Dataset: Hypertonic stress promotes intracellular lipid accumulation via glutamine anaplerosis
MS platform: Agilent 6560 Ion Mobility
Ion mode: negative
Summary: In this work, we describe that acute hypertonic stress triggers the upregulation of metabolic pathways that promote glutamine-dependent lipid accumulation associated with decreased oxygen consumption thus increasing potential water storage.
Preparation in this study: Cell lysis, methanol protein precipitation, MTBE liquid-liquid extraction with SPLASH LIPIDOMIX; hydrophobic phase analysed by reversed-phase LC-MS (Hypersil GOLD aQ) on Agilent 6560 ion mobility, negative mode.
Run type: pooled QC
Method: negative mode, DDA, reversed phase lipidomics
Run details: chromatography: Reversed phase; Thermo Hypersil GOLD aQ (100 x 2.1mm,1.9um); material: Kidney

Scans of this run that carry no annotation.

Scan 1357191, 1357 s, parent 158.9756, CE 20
Ion m/z;RA
100.8204;16
103.4128;24
115.5366;100
120.1792;17
122.6189;7
124.3342;13
129.0456;11
129.4606;12
131.5417;11
131.6973;8
138.2850;8
140.4481;8
141.1081;8
150.3999;18
151.4793;13
157.4301;11

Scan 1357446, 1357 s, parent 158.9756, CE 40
Ion m/z;RA
116.1347;76
120.0226;87
129.8918;97
130.8409;100
132.9570;54
140.8604;56

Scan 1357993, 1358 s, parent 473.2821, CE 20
Ion m/z;RA
118.8826;1
122.0613;2
140.9965;8
151.0145;1
189.9111;2
196.9819;15
197.0109;1
208.9997;10
214.8620;1
241.0084;14
288.9808;8
298.9273;1
300.9865;3
315.0255;5
320.2740;2
326.9789;20
328.9857;2
330.9882;7
332.9787;2
336.2600;1
348.9887;2
350.0092;3
373.9792;19
378.8413;1
392.9904;12
393.0522;1
393.0681;1
406.8906;2
414.0049;2
414.0266;4
415.6617;1
434.0200;4
438.4423;1
452.2581;7
453.0267;3
473.2814;100

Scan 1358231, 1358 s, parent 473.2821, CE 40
Ion m/z;RA
102.8905;6
104.9942;35
105.0138;5
123.8733;4
129.9991;2
138.9822;40
193.8021;5
200.0774;40
205.1540;100
205.8540;12
205.9663;21
206.1655;44
240.9902;25
258.8394;4
263.0263;37
265.9113;3
266.9867;20
287.1439;2
289.1505;3
296.0119;24
300.9940;50
309.9738;27
314.0311;39
323.0800;2
325.0108;26
328.9587;30
328.9872;6
330.0165;15
345.9843;6
366.9978;42
384.3747;3
399.9912;3
405.9584;9
447.3172;3
457.2528;75
473.2819;92

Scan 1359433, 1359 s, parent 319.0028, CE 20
Ion m/z;RA
101.0859;4
108.9880;100
125.8624;5
128.9954;38
139.0958;6
154.9898;81
160.9843;56
163.7998;4
166.9919;64
169.0063;34
171.0252;72
176.0614;19
184.7963;5
189.0283;61
189.0585;5
194.9858;53
195.0771;13
195.9133;7
199.1235;6
202.9894;19
215.0123;74
218.9841;30
222.7922;5
236.9972;40
251.2275;5
251.9889;86
258.8702;5
261.7562;7
270.9933;20
273.0290;6
276.7067;4
278.9854;56
298.7350;7
298.9746;28
304.1556;8
304.2718;5

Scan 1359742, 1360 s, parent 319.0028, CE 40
Ion m/z;RA
100.9291;51
100.9601;4
101.0369;5
102.0436;4
112.1094;23
118.9585;5
135.9915;6
140.9471;8
154.9882;17
162.1235;57
174.1448;4
176.9634;3
183.1498;3
186.0184;5
195.0057;100
195.0820;4
195.2107;5
200.0489;3
202.9884;25
210.9969;75
215.0608;3
216.2606;4
219.1281;6
227.7809;3
228.1011;5
261.2727;4
262.1895;4
263.2433;3
269.2224;3
270.1416;3
277.2911;3
286.1432;3
286.7052;9
293.2262;6
300.9927;4
305.8679;6

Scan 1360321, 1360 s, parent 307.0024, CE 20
Ion m/z;RA
128.9982;3
132.0926;2
135.1752;2
136.8782;3
143.0891;5
154.0373;2
164.0950;3
165.0494;6
170.8707;4
175.0352;43
176.9965;67
177.0243;8
180.2029;85
192.9655;50
193.1058;2
198.9819;47
201.9742;2
202.9892;35
209.0162;2
214.0626;11
214.1289;2
218.9875;56
219.0509;3
224.9769;3
227.9121;6
231.0246;2
238.9934;100
245.8560;2
246.9804;13
247.0898;19
272.1109;3
281.6969;5
292.7323;3
297.8043;5
302.1398;3
302.7565;5

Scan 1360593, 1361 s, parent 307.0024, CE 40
Ion m/z;RA
116.9121;6
139.1573;13
140.9929;100
142.9270;6
146.0319;10
148.9919;23
151.1300;20
154.9921;87
182.7970;6
191.9421;18
192.8402;7
207.8065;11
215.1781;5
217.2485;22
219.1384;7
228.9086;9
235.2075;6
237.0480;7
240.2840;12
244.9140;6
249.2696;9
250.7869;7
257.9321;5
264.7798;5
267.1158;47
268.9486;10
270.9822;6
282.1347;6
304.2344;6

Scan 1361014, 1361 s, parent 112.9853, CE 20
Ion m/z;RA
103.8237;79
106.9717;100

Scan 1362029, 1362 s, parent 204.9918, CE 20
Ion m/z;RA
100.0289;12
105.1378;9
107.8653;8
109.0975;14
119.0154;7
124.8503;13
128.8363;6
134.9244;7
137.1389;13
140.0611;8
144.9903;100
147.0167;8
153.9208;8
154.0632;8
154.1409;15
154.9275;10
155.1798;53
158.1813;19
171.1298;7
176.1302;8
179.2327;7
181.0477;8
183.9741;25
192.0277;7
196.7963;35
197.2440;7
198.1337;13
198.2213;22
198.8096;11
199.8257;56

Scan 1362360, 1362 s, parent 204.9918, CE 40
Ion m/z;RA
103.8697;8
105.0494;13
106.9969;13
116.9948;100
122.1494;6
127.1019;6
139.8390;9
139.9706;9
140.0569;5
142.8854;26
144.1600;7
153.1282;7
155.8289;15
162.0128;13
162.0615;10
163.9255;6
168.8317;31
173.9952;8
187.8899;21

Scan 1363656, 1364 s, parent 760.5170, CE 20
Ion m/z;RA
120.9900;32
179.0052;24
203.0125;11
225.0147;12
227.0116;16
253.2157;11
255.0062;21
279.1149;11
296.1230;28
372.9998;17
381.0037;32
391.2292;15
409.2359;13
417.2312;24
437.0111;34
448.0237;20
451.9971;23
468.9795;21
497.0021;11
507.0360;20
509.0564;11
559.0365;18
573.0073;12
597.0367;22
617.0035;15
633.0086;22
634.9827;24
641.0155;11
661.0471;34
673.4826;100
674.4838;40
678.9742;19
701.0489;24
740.9963;18
742.9860;12
760.5146;79

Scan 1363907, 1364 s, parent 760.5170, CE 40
Ion m/z;RA
112.9855;9
121.0281;12
130.0081;10
134.9857;14
145.0518;15
152.9940;45
190.7703;9
253.2173;20
255.2299;40
281.2474;6
282.2509;10
283.2636;100
285.1505;15
298.0038;12
347.9816;5
356.9959;12
370.0208;5
383.9995;5
385.0055;5
391.2604;13
397.0139;10
413.0020;9
414.9743;6
437.2716;8
450.9740;9
469.0147;6
475.9907;7
532.9627;14
537.0071;6
582.9712;19
597.0078;11
614.2590;9
621.3201;6
657.9843;7
673.9894;5
740.0127;6

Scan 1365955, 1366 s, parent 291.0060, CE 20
Ion m/z;RA
106.9501;8
111.9511;4
112.9280;6
120.0701;7
136.8579;5
138.8786;12
146.0067;4
150.0931;6
162.1586;8
177.1293;5
177.8716;12
183.0092;100
183.0301;22
196.7658;4
203.1469;5
204.0349;5
204.9890;91
208.0071;5
213.1679;8
221.1812;5
230.2274;9
230.8080;5
230.9588;4
235.7837;5
241.1147;4
243.9627;11
249.9672;8
262.7077;6
263.9658;4
267.8511;8
271.0291;97
276.1460;7
277.9109;6
278.9378;8
282.7482;6
287.3441;9

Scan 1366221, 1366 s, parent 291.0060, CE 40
Ion m/z;RA
100.1054;3
102.8941;14
112.8689;8
112.9871;5
113.0796;3
120.9193;3
125.0097;8
128.0011;6
128.9934;49
134.9893;4
144.1558;5
148.1275;3
154.9911;100
159.1842;9
184.9846;6
204.1143;4
218.2489;7
221.1967;3
223.9821;3
226.2565;3
228.0276;7
231.0510;6
237.7685;3
239.0891;4
244.0116;4
251.1063;3
253.0549;5
254.1123;3
255.7777;4
264.7855;3
265.0232;6
267.2294;5
271.1482;7
280.7553;4
281.0670;4
286.2138;4

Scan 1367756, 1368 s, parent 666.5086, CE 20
Ion m/z;RA
100.9332;38
133.0040;18
152.9965;26
199.0611;34
209.9907;35
215.9971;27
241.2162;100
287.0167;18
288.2901;64
301.0544;20
343.0004;11
354.2052;23
377.2096;98
381.0438;12
389.0085;34
400.9947;16
406.9803;26
413.0502;9
417.0376;13
424.2826;11
443.0050;48
459.0308;12
462.0349;13
462.9745;20
463.0264;10
482.0031;23
497.9722;25
500.9669;12
502.9489;15
529.0004;13
559.0248;25
565.0469;11
602.0150;18
624.3116;13
661.0367;14
666.5073;77

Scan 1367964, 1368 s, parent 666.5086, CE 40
Ion m/z;RA
100.9338;14
112.9815;18
123.0072;9
152.9948;52
153.1198;4
154.0074;3
194.0892;11
219.0623;3
231.0211;14
241.2169;100
241.8170;3
249.1488;3
253.2533;13
255.0101;9
256.9646;6
258.9899;9
275.0088;6
275.9926;9
285.1054;4
288.2782;16
314.9951;7
323.0163;8
335.0052;10
367.0103;13
378.3138;3
380.9937;5
441.0180;14
446.9843;4
458.5396;3
465.0658;4
474.0353;6
505.9832;10
523.9990;4
606.0168;18
623.3944;4
623.4710;5

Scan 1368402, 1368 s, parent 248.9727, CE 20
Ion m/z;RA
133.0130;5
143.0102;3
178.9908;51
182.1396;6
195.1500;2
204.0100;3
226.9002;3
248.9723;100

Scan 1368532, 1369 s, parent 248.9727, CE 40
Ion m/z;RA
113.1091;10
169.9879;100
170.1443;13
214.7550;13
218.9737;10
246.1888;32

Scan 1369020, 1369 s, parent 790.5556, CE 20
Ion m/z;RA
136.8632;6
136.9893;6
138.0191;10
158.9752;18
231.0037;8
236.9869;11
242.9922;10
281.0039;15
281.2438;24
283.2665;11
284.2692;12
285.2731;14
329.0002;11
371.0126;13
419.2592;17
419.9982;13
420.2608;29
421.2621;39
438.2695;12
442.9904;14
524.0114;7
543.0058;10
547.0018;6
562.0466;6
567.0013;8
590.9964;7
625.0266;14
689.5279;7
702.8601;8
703.5189;100
705.7559;7
729.9846;11
730.5718;12
743.0248;11
758.9737;7
790.5502;76

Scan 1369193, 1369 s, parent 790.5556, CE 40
Ion m/z;RA
121.0662;26
146.9885;40
152.9949;10
153.9958;32
233.1021;19
281.2219;21
281.2500;27
281.3374;9
282.2516;37
283.2619;100
284.2677;87
284.8333;9
285.2675;26
313.3031;11
366.9970;21
371.9828;28
398.9778;32
399.0207;53
401.9841;50
402.9953;27
418.2457;27
421.2576;15
438.2638;27
439.2726;11
439.9760;11
458.9904;23
492.3508;10
493.9995;29
504.9872;8
508.9382;12
515.1147;11
516.0096;19
632.0250;36
664.9484;7
703.4853;9
728.0220;17

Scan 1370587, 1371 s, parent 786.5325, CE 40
Ion m/z;RA
122.0619;17
152.9953;88
186.9802;14
217.0538;2
234.0210;35
279.2340;66
281.2470;100
295.2223;8
299.1532;27
309.0959;15
309.2758;15
342.0057;20
349.0283;20
353.1648;11
376.0180;3
385.9940;18
387.3064;9
396.9999;2
417.0592;3
417.2344;11
419.2501;34
451.0041;20
452.9915;28
456.9880;15
470.9833;4
473.0151;4
476.9868;11
478.7945;4
498.3358;3
526.0000;20
539.0026;3
549.9777;21
576.9807;5
614.0527;15
659.0028;16
721.1150;3

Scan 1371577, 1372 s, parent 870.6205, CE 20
Ion m/z;RA
127.0438;8
158.9743;16
232.9735;9
264.9865;9
271.9972;15
317.1232;9
365.3362;7
366.3381;13
367.3539;19
384.3543;9
393.3649;14
413.3196;9
419.2492;9
420.9868;4
466.9775;8
473.3030;9
499.3139;10
501.3296;14
560.0109;7
567.0362;16
585.0246;12
642.9639;7
682.6529;9
705.0350;5
727.0490;8
770.0471;5
783.5889;100
784.5867;6
787.0675;6
802.3599;4
808.5275;6
811.0051;11
824.5419;25
835.0302;9
853.0118;9
870.6174;98

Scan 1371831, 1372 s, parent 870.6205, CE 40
Ion m/z;RA
134.9705;6
143.0063;11
152.9962;23
245.0424;3
279.2282;3
281.2505;28
283.2651;21
284.0462;5
304.7259;4
334.9940;12
363.3228;11
365.3415;100
365.8072;5
393.2957;6
401.9853;8
410.0596;3
410.6835;3
419.2557;9
433.0151;5
440.9986;5
450.9419;6
476.3102;4
482.5857;5
501.3320;6
503.3418;12
520.3137;15
520.3523;10
529.0184;13
569.9789;9
574.9757;9
655.5559;3
765.0399;6
783.5841;8
784.5871;4
824.5320;3
851.1704;6

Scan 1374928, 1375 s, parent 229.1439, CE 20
Ion m/z;RA
100.0121;10
101.9195;3
109.9771;59
114.9543;7
124.0527;7
125.8702;17
126.1668;6
142.1686;7
144.9039;5
155.9895;7
166.0470;5
168.9924;100
169.0228;6
175.0773;18
177.8368;5
186.1189;4
187.8489;5
189.8536;4
190.8994;5
191.0099;4
191.0916;8
209.7809;3
212.7523;14
218.0845;3
220.8091;6
223.2387;7
226.1624;6

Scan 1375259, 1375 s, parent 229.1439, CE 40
Ion m/z;RA
102.1021;11
120.9346;9
121.0113;16
133.0012;9
135.0903;9
136.9026;13
137.1820;6
138.9769;10
140.0405;33
140.0490;16
141.0627;49
145.8513;22
146.1286;15
154.1668;6
162.1191;14
162.9435;12
163.8145;14
167.8303;6
167.8528;7
174.8842;14
180.0902;12
181.1789;6
182.9710;8
183.1874;8
184.8286;10
190.1508;38
191.8218;7
194.7665;8
194.8975;18
205.0513;9
205.1687;19
210.1032;100
212.9957;9
220.7677;20
222.2321;6
226.8539;6

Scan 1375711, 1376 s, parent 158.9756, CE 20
Ion m/z;RA
116.9291;100
116.9611;4
134.8520;3

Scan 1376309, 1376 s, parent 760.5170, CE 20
Ion m/z;RA
137.0175;14
152.9983;17
253.2166;23
255.2348;8
274.1334;3
281.2495;9
283.2625;13
315.8661;5
349.0080;4
354.9974;9
389.2055;17
391.2240;37
409.2321;30
417.2389;11
418.2422;6
419.2560;17
437.2596;17
449.0031;9
450.8390;5
454.9623;8
462.0384;10
521.0239;5
532.9833;10
591.9962;6
654.9892;4
660.5009;8
673.4860;64
674.4805;3
679.8966;4
713.4176;21
713.4982;3
723.0231;9
730.3209;5
740.9963;3
743.0031;6
760.5165;100

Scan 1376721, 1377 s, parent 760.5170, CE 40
Ion m/z;RA
110.9783;4
134.9823;6
152.1375;2
152.9944;70
253.2154;33
255.2339;50
255.8222;2
256.2561;3
281.2525;20
283.2635;100
329.3394;2
332.0337;4
340.9792;19
355.9716;6
386.9847;19
405.9938;23
407.2273;18
412.9917;17
419.2497;13
427.9836;13
436.9993;11
437.2755;23
471.9873;3
480.9898;9
623.4354;2
638.5422;4
673.4741;7
732.9193;7
749.9785;15

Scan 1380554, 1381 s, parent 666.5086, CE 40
Ion m/z;RA
100.9323;13
145.0524;17
152.9951;49
153.9940;9
158.9869;2
163.0014;6
231.0261;10
236.9916;5
241.2176;100
242.2183;11
266.9901;3
272.9774;3
274.9970;11
288.2936;18
377.2056;5
385.0047;5
387.0189;2
398.9840;4
401.0475;4
409.9890;8
434.9851;6
437.9971;10
459.9824;17
466.3244;3
514.9736;14
591.9766;8

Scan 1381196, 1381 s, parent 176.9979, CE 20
Ion m/z;RA
101.0470;56
109.0873;41
110.0057;31
120.1293;71
125.9892;32
126.1083;47
132.0286;100
136.9026;47
142.8730;65
144.9332;35
149.0429;65
159.1842;30
165.0271;41
165.8678;30
172.0123;47

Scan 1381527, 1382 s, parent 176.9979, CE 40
Ion m/z;RA
107.0544;90
109.8621;61
111.1249;100
112.8911;60
117.0860;60
119.9540;80
152.1403;50
155.8767;72
156.0351;55
157.0639;50
166.9442;80

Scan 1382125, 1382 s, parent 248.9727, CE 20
Ion m/z;RA
124.0436;2
185.2211;2
188.9936;11
224.1175;1
248.9710;100

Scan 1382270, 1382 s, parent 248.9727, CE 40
Ion m/z;RA
137.5057;24
141.6124;14
156.2936;100
157.3080;34
160.8908;20
169.2474;45
169.3335;28
185.5667;29
201.3768;20
203.6924;57

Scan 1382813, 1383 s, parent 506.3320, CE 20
Ion m/z;RA
124.0776;44
131.0079;5
138.0899;7
159.0153;100
197.9951;33
208.0823;6
209.0038;6
223.0258;18
223.1504;15
237.0008;5
237.0294;54
241.1248;33
257.0866;6
264.2635;5
271.0166;85
272.7189;7
282.7950;5
335.0312;51
337.3000;6
355.4287;6
369.4067;5
381.0078;47
391.8963;5
395.2700;9
402.9868;10
408.7090;11
410.9895;5
438.9833;6
439.6953;6
466.9889;39
479.8875;4
487.3918;28
492.3082;11
493.2343;4
497.2576;6
497.8935;5

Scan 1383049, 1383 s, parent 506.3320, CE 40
Ion m/z;RA
112.9839;100
121.0956;6
131.8969;4
139.8801;19
139.8965;4
152.8103;6
159.9044;6
160.8158;7
178.9908;6
183.8326;3
229.0071;85
232.0244;4
242.1038;23
265.1817;5
270.9945;70
274.0873;18
292.2809;6
294.0067;4
294.8836;14
303.9858;4
310.0777;6
314.9885;40
317.2824;4
339.8941;6
372.8636;5
374.1732;5
383.0077;7
387.2036;28
392.4067;14
423.2091;3
441.6802;6
459.9050;6
460.9470;5
469.8145;11
488.7737;3
494.9964;7

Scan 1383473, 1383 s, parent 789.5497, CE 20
Ion m/z;RA
152.9956;25
162.9803;7
163.0617;3
255.2311;19
269.1827;4
281.2479;8
283.2634;41
284.2579;18
417.2358;15
418.2389;5
419.2500;32
420.2528;24
437.2643;4
455.9705;14
457.0494;8
515.9201;2
603.0073;12
603.0529;10
611.2809;3
624.0687;7
624.7908;9
701.5112;34
702.0484;3
702.5171;100
703.5244;21
704.7592;4
729.5555;7
756.4524;2
774.6703;8
789.5503;55

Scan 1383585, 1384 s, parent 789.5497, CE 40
Ion m/z;RA
112.9861;5
152.9961;27
207.0056;7
281.2505;15
283.2640;100
283.3273;2
284.2659;7
329.1601;6
376.9838;6
437.2679;4
438.2759;5
481.0102;4
569.0174;5

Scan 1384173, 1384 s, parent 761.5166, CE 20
Ion m/z;RA
122.9155;6
156.9815;43
174.9994;39
182.9193;11
205.0096;9
253.2137;22
255.2352;30
283.9882;32
285.1335;21
298.9881;16
319.1061;13
341.8811;4
352.9825;8
361.1543;22
391.2300;45
392.2216;8
409.2374;20
409.2641;6
419.2497;11
450.0063;31
451.2524;4
465.7315;5
467.7971;4
508.0807;24
516.9650;13
585.0259;31
611.1946;13
617.0375;17
634.4563;10
637.0023;24
674.4916;100
675.2888;6
702.5120;8
722.0576;8
744.0986;12
761.5149;44

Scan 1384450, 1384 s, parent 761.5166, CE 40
Ion m/z;RA
112.9838;84
134.9850;38
153.0338;20
153.9744;25
242.0124;14
255.0404;45
255.2359;100
256.2329;73
256.2895;5
261.0147;40
281.2491;37
282.9938;14
283.2611;15
284.0886;15
284.2695;25
285.2566;48
291.2352;6
304.3254;8
317.6785;5
327.1736;6
345.0123;34
359.0494;15
385.0127;58
388.8884;6
437.2638;40
450.8906;8
503.3466;7
506.7923;5
516.9710;19
529.2401;6
572.7209;7
588.5795;6
598.0060;47
606.0821;19
645.0571;27
738.1125;11
